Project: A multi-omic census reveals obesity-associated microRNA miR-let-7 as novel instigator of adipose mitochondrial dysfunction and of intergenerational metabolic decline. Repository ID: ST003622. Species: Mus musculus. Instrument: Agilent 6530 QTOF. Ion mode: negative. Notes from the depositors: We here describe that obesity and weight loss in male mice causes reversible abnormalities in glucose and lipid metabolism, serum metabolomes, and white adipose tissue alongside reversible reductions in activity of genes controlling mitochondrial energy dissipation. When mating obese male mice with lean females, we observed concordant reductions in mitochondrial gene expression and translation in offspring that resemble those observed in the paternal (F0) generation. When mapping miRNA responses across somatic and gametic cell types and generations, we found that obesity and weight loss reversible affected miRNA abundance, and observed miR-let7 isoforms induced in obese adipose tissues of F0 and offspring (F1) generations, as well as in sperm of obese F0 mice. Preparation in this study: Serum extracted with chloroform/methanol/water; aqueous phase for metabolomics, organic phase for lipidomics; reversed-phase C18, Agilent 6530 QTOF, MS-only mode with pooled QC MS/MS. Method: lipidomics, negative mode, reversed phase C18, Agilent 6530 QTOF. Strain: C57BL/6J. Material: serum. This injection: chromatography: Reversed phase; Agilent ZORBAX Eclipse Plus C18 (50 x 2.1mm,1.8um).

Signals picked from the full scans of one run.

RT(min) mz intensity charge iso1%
1.05 564.328 2.4e3 - -
1.05 689.436 2.3e3 - -
1.05 818.337 2.1e3 - -
1.05 135.030 1.6e3 - -
1.05 1261.679 1.4e3 1 64
1.05 128.035 1.3e3 - -
1.05 292.197 1.2e3 - -
1.05 762.440 1.1e3 - -
1.06 520.382 2.9e3 1 30
1.06 185.154 1.9e3 - -
1.06 1203.679 1.7e3 1 75
1.06 761.340 1.3e3 - -
1.06 784.336 1.2e3 - -
1.06 1179.677 2.4e3 1 64
1.06 283.264 1.7e3 - -
1.06 426.235 1.5e3 - -
1.06 459.250 1.4e3 - -
1.06 800.425 1.3e3 1 63
1.06 774.440 1.3e3 1 60
1.07 425.235 2.9e3 - -
1.07 601.337 1.7e3 - -
1.07 1169.678 1.6e3 1 73
1.07 212.098 1.5e3 - -
1.07 1043.610 1.4e3 1 68
1.07 1227.680 1.4e3 1 60
1.07 527.304 1.4e3 - -
1.07 1617.006 1.3e3 - -
1.07 449.150 1.1e3 - -
1.08 352.214 2.4e3 - -
1.08 718.411 2.1e3 - -
1.08 299.258 2.0e3 - -
1.08 800.414 1.6e3 1 52
1.08 1019.610 1.4e3 1 64
1.08 339.213 1.3e3 - -
1.08 249.977 1.3e3 - -
1.08 239.127 1.3e3 - -
1.08 361.167 1.1e3 - -
1.08 1285.680 1.1e3 - -
1.09 528.307 3.3e3 - -
1.09 760.338 2.4e3 - -
1.09 638.364 2.0e3 - -
1.09 719.442 1.6e3 - -
1.09 709.361 1.6e3 - -
1.09 465.299 1.2e3 - -
1.10 198.156 2.3e3 - -
1.10 645.403 2.0e3 - -
1.10 270.214 1.9e3 - -
1.10 121.031 1.6e3 - -
1.10 369.207 1.5e3 - -
1.10 566.343 2.9e3 1 49
1.10 197.048 2.1e3 - -
1.10 337.225 1.7e3 - -
1.10 447.215 1.3e3 - -
1.10 646.391 1.2e3 - -
1.10 202.035 1.2e3 - -
1.11 756.394 2.8e3 1 49
1.11 279.229 2.7e3 - -
1.11 225.008 2.2e3 - -
1.11 280.157 1.6e3 - -
1.11 337.230 1.6e3 - -
1.11 220.083 1.3e3 - -
1.11 441.260 1.1e3 - -
1.12 674.390 2.5e3 - -
1.12 583.290 2.3e3 - -
1.12 195.084 2.0e3 - -
1.12 675.410 1.9e3 - -
1.12 353.212 1.8e3 - -
1.12 294.180 1.7e3 - -
1.12 519.291 1.6e3 - -
1.12 730.415 1.6e3 - -
1.12 483.240 1.5e3 - -
1.12 431.223 1.5e3 - -
1.12 209.003 1.4e3 - -
1.12 311.170 1.4e3 - -
1.12 186.039 1.3e3 - -
1.12 217.163 1.2e3 - -
1.12 422.137 1.2e3 - -
1.12 381.248 1.1e3 - -
1.13 309.175 2.8e3 - -
1.13 283.032 2.4e3 - -
1.13 421.157 2.1e3 - -
1.13 225.004 2.0e3 - -
1.13 559.292 1.9e3 - -
1.13 133.032 1.5e3 - -
1.13 158.938 1.3e3 - -
1.13 221.071 1.2e3 - -
1.13 365.034 1.2e3 - -
1.14 511.307 1.8e3 1 42
1.14 375.192 1.3e3 - -
1.14 173.080 1.2e3 - -
1.14 560.298 1.2e3 - -
1.15 113.989 2.0e3 - -
1.15 606.364 2.7e3 - -
1.15 321.234 1.8e3 - -
1.15 1155.677 1.3e3 1 60
1.15 241.215 1.2e3 - -
1.15 731.421 1.1e3 1 60
1.17 601.374 2.7e3 - -
1.17 794.341 2.3e3 1 40
1.17 435.248 2.0e3 - -
1.17 600.362 1.3e3 - -
1.17 632.373 1.2e3 - -
1.18 517.275 1.1e3 - -
1.19 1213.684 2.6e3 - -
1.19 1207.668 2.3e3 1 76
1.19 236.972 1.8e3 - -
1.19 592.307 1.3e3 - -
1.19 473.264 1.2e3 - -
1.19 639.364 1.1e3 - -
1.19 306.178 1.1e3 - -
1.20 301.002 2.8e3 - -
1.20 532.304 2.3e3 1 34
1.20 631.381 2.3e3 - -
1.20 249.976 1.5e3 - -
1.20 219.002 1.5e3 - -
1.20 183.006 1.3e3 - -
1.20 612.323 1.3e3 - -
1.20 652.322 1.2e3 - -
1.20 212.099 1.2e3 - -
1.20 305.210 3.1e3 - -
1.20 435.255 1.7e3 - -
1.20 303.000 1.7e3 - -
1.20 352.212 1.6e3 - -
1.20 1627.011 1.5e3 1 114
1.20 652.333 1.4e3 - -
1.20 588.351 1.2e3 - -
1.21 240.976 1.9e3 - -
1.21 761.447 1.3e3 - -
1.22 638.357 3.1e3 - -
1.22 531.331 2.5e3 - -
1.22 1214.688 1.7e3 - -
1.22 1571.027 1.6e3 1 97
1.22 473.253 1.3e3 - -
1.22 335.218 1.3e3 - -
1.22 253.034 1.3e3 - -
1.23 686.379 2.5e3 1 52
1.23 221.021 2.3e3 - -
1.23 719.358 1.9e3 - -
1.23 1157.695 1.8e3 1 60
1.23 467.284 1.3e3 - -
1.24 558.343 2.7e3 - -
1.24 299.256 2.4e3 - -
1.24 441.265 1.9e3 1 40
1.24 800.364 1.7e3 1 38
1.24 1100.695 1.6e3 - -
1.25 1594.020 3.0e3 1 64
1.25 197.049 2.0e3 - -
1.25 319.226 2.1e3 - -
1.25 203.029 1.2e3 - -
1.25 473.262 1.1e3 - -
1.25 753.189 1.1e3 - -
1.26 234.976 3.2e3 - -
1.26 947.604 1.8e3 1 55
1.26 876.343 1.4e3 - -
1.26 219.005 1.3e3 - -
1.26 616.289 1.1e3 - -
1.26 314.978 1.1e3 - -
1.27 668.340 3.3e3 - -
1.27 235.169 3.1e3 1 24
1.27 401.137 1.4e3 - -
1.27 317.171 1.1e3 - -
1.28 295.226 3.1e3 - -
1.28 155.002 2.5e3 - -
1.28 686.369 2.2e3 1 50
1.28 387.209 1.9e3 - -
1.28 431.229 1.6e3 - -
1.28 375.182 1.5e3 - -
1.28 397.233 1.3e3 - -
1.29 305.209 3.2e3 - -
1.29 283.035 1.9e3 - -
1.29 365.265 1.6e3 - -
1.29 377.227 1.4e3 - -
1.29 422.133 1.3e3 - -
1.30 224.173 3.1e3 - -
1.30 113.071 2.6e3 - -
1.30 717.420 1.7e3 - -
1.30 212.101 1.2e3 - -
1.30 233.022 1.2e3 - -
1.30 306.179 1.4e3 - -
1.30 512.326 1.3e3 - -
1.30 220.084 1.2e3 - -
1.30 311.175 1.1e3 - -
1.32 211.169 3.0e3 - -
1.32 363.177 2.3e3 - -
1.32 598.371 2.1e3 - -
1.32 181.007 1.4e3 - -
1.32 421.156 1.3e3 - -
1.32 584.351 1.3e3 - -
1.32 514.325 1.3e3 - -
1.32 321.231 1.1e3 - -
1.33 524.285 1.4e3 - -
1.33 219.002 1.3e3 - -
1.33 565.180 1.3e3 - -
1.34 640.379 1.6e3 1 53
1.34 375.176 1.4e3 - -
1.34 213.183 1.1e3 - -
1.35 292.032 2.5e3 - -
1.35 221.018 2.1e3 - -
1.35 514.319 1.2e3 - -
1.35 1183.712 2.1e3 1 63
1.35 610.368 1.9e3 - -
1.35 634.340 1.8e3 1 47
1.35 381.257 1.6e3 - -
1.35 902.355 1.6e3 1 58
1.35 1265.715 1.5e3 1 62
1.35 101.021 1.2e3 - -
1.36 820.355 2.4e3 1 44
1.36 475.211 2.3e3 - -
1.36 826.371 2.1e3 - -
1.36 282.248 1.1e3 - -
1.36 760.336 1.1e3 - -
1.37 367.230 2.7e3 1 32
1.37 227.201 2.1e3 - -
1.37 610.359 1.4e3 - -
1.37 908.375 1.2e3 - -
1.38 241.215 1.6e3 - -
1.38 337.231 1.5e3 - -
1.38 240.975 1.3e3 - -
1.38 674.398 1.2e3 - -
1.39 499.301 3.1e3 - -
1.39 300.010 1.5e3 - -
1.39 300.260 1.1e3 - -
1.39 827.374 1.1e3 - -
1.40 673.395 2.3e3 - -
1.40 470.297 1.4e3 - -
1.40 335.219 1.1e3 - -
1.40 203.027 1.1e3 - -
1.41 629.190 1.3e3 - -
1.42 560.300 2.2e3 - -
1.42 241.217 1.4e3 - -
1.43 272.229 1.1e3 - -
1.44 291.008 2.1e3 - -
1.44 415.311 1.7e3 - -
1.44 209.004 1.5e3 - -
1.44 423.149 1.1e3 - -
1.44 96.968 1.1e3 - -
1.45 373.010 1.3e3 - -
1.46 425.270 2.1e3 - -
1.46 219.001 1.4e3 - -
1.48 171.097 1.3e3 - -
1.49 536.263 2.3e3 - -
1.49 541.368 1.5e3 - -
1.49 202.034 1.2e3 - -
1.49 650.363 1.1e3 - -
1.49 454.264 2.4e3 - -
1.49 538.347 1.3e3 - -
1.49 358.997 1.3e3 - -
1.49 249.181 1.1e3 - -
1.49 631.379 1.1e3 - -
1.51 305.213 1.8e3 - -
1.54 113.071 3.0e3 - -
1.54 629.366 2.8e3 - -
1.54 227.197 2.1e3 - -
1.54 292.028 1.5e3 - -
1.54 511.362 2.2e3 - -
1.54 471.195 1.8e3 - -
1.54 586.348 1.3e3 - -
1.55 389.191 2.6e3 - -
1.55 387.272 2.4e3 - -
1.55 475.208 1.5e3 - -
1.55 423.143 1.3e3 - -
1.56 389.288 2.8e3 - -
1.56 146.973 1.2e3 - -
1.57 422.148 1.4e3 - -
1.57 337.223 1.3e3 - -
1.58 538.998 1.7e3 - -
1.58 240.977 1.2e3 - -
1.59 548.416 2.1e3 - -
1.59 155.001 1.6e3 - -
1.59 436.282 1.4e3 - -
1.60 134.865 1.5e3 - -
1.60 381.234 1.4e3 - -
1.63 566.380 2.0e3 - -
1.63 331.189 2.0e3 - -
1.63 475.216 1.3e3 - -
1.63 731.433 1.2e3 1 44
1.63 309.177 2.6e3 - -
1.63 213.185 1.6e3 - -
1.63 397.229 1.2e3 - -
1.63 311.173 1.1e3 - -
1.64 585.344 2.4e3 - -
1.64 233.025 1.7e3 - -
1.64 382.292 1.4e3 - -
1.64 283.036 1.2e3 - -
1.65 233.028 1.8e3 - -
1.65 379.246 1.6e3 - -
1.65 983.011 1.4e3 - -
1.66 541.318 2.0e3 1 43
1.68 305.210 1.3e3 - -
1.68 594.373 1.1e3 1 55
1.68 423.147 1.9e3 - -
1.70 441.254 1.1e3 - -
1.70 417.315 1.1e3 - -
1.71 311.169 1.2e3 - -
1.71 665.378 1.1e3 - -
1.73 359.002 1.1e3 - -
1.74 422.145 1.5e3 - -
1.75 377.094 1.2e3 - -
1.77 197.963 2.4e3 - -
1.77 219.004 1.9e3 - -
1.77 687.409 1.2e3 - -
1.78 358.996 1.5e3 - -
1.78 423.270 1.5e3 - -
1.78 421.156 3.2e3 - -
1.78 217.122 2.2e3 - -
1.78 157.085 1.1e3 - -
1.80 355.227 3.3e3 1 27
1.80 456.995 2.0e3 - -
1.80 454.120 1.2e3 - -
1.81 303.002 1.3e3 - -
1.81 388.029 1.2e3 - -
1.81 764.436 1.1e3 - -
1.81 269.086 1.1e3 - -
1.81 249.974 1.1e3 - -
1.83 305.214 1.7e3 - -
1.83 419.251 1.4e3 - -
1.84 275.201 3.3e3 - -
1.84 340.125 2.1e3 - -
1.84 422.133 1.8e3 - -
1.84 179.014 1.5e3 - -
1.85 828.387 3.1e3 - -
1.85 358.295 3.1e3 1 35
1.85 181.070 2.9e3 - -
1.85 475.210 2.5e3 1 35
1.85 283.033 1.7e3 - -
1.85 181.009 1.7e3 - -
1.85 375.176 1.5e3 - -
1.85 352.213 1.4e3 - -
1.86 225.003 3.1e3 - -
1.86 904.371 2.2e3 1 53
1.86 1269.747 2.0e3 1 68
1.86 138.020 1.8e3 - -
1.86 300.008 1.7e3 - -
1.86 1351.748 1.3e3 1 59
1.86 762.355 1.2e3 - -
1.86 680.359 1.1e3 - -
1.87 636.349 2.5e3 1 36
1.87 221.020 2.4e3 - -
1.87 642.394 1.7e3 - -
1.87 253.033 1.6e3 - -
1.87 172.031 1.5e3 - -
1.87 181.008 1.5e3 - -
1.87 337.234 1.3e3 - -
1.87 171.134 1.3e3 - -
1.87 640.344 1.2e3 1 50
1.88 415.304 1.9e3 - -
1.88 568.358 1.9e3 - -
1.88 283.036 1.7e3 - -
1.88 612.387 1.6e3 1 58
1.88 183.006 1.2e3 - -
1.88 447.204 1.2e3 - -
1.88 1187.744 2.9e3 1 61
1.88 822.370 2.6e3 1 44
1.88 463.286 1.7e3 - -
1.88 497.293 1.5e3 - -
1.88 829.391 1.5e3 1 42
1.88 823.366 1.2e3 - -
1.88 501.258 1.2e3 - -
1.88 383.174 1.1e3 - -
1.89 155.001 2.0e3 - -
1.89 910.389 1.5e3 - -
1.89 640.337 1.4e3 - -
1.89 337.231 1.3e3 - -
1.89 277.184 1.3e3 - -
1.90 741.370 2.6e3 - -
1.90 556.329 2.1e3 - -
1.90 292.024 1.9e3 - -
1.90 333.204 1.8e3 - -
1.91 232.975 2.3e3 - -
1.91 297.086 1.2e3 - -
1.92 195.084 1.6e3 - -
1.92 643.388 1.6e3 - -
1.92 203.032 1.3e3 - -
1.93 401.135 2.0e3 - -
1.93 419.257 1.1e3 - -
1.94 340.125 2.3e3 - -
1.94 437.289 2.0e3 - -
1.94 511.362 1.7e3 1 41
1.95 239.201 2.4e3 - -
1.96 337.227 1.2e3 - -
1.97 155.004 1.9e3 - -
1.97 299.199 1.2e3 - -
1.97 422.140 1.7e3 - -
1.97 159.978 1.6e3 - -
1.97 292.026 1.4e3 - -
1.99 301.005 1.4e3 - -
2.00 430.156 1.5e3 - -
2.00 253.031 1.5e3 - -
2.02 629.190 1.2e3 - -
2.02 269.087 1.1e3 - -
2.02 500.175 1.3e3 - -
2.03 374.992 2.7e3 - -
2.03 423.147 1.6e3 - -
2.05 283.035 1.4e3 - -
2.06 373.010 1.7e3 - -
2.06 703.005 1.1e3 - -
2.07 132.867 1.6e3 - -
2.07 158.937 1.6e3 - -
2.07 421.257 1.3e3 - -
2.07 335.034 1.3e3 - -
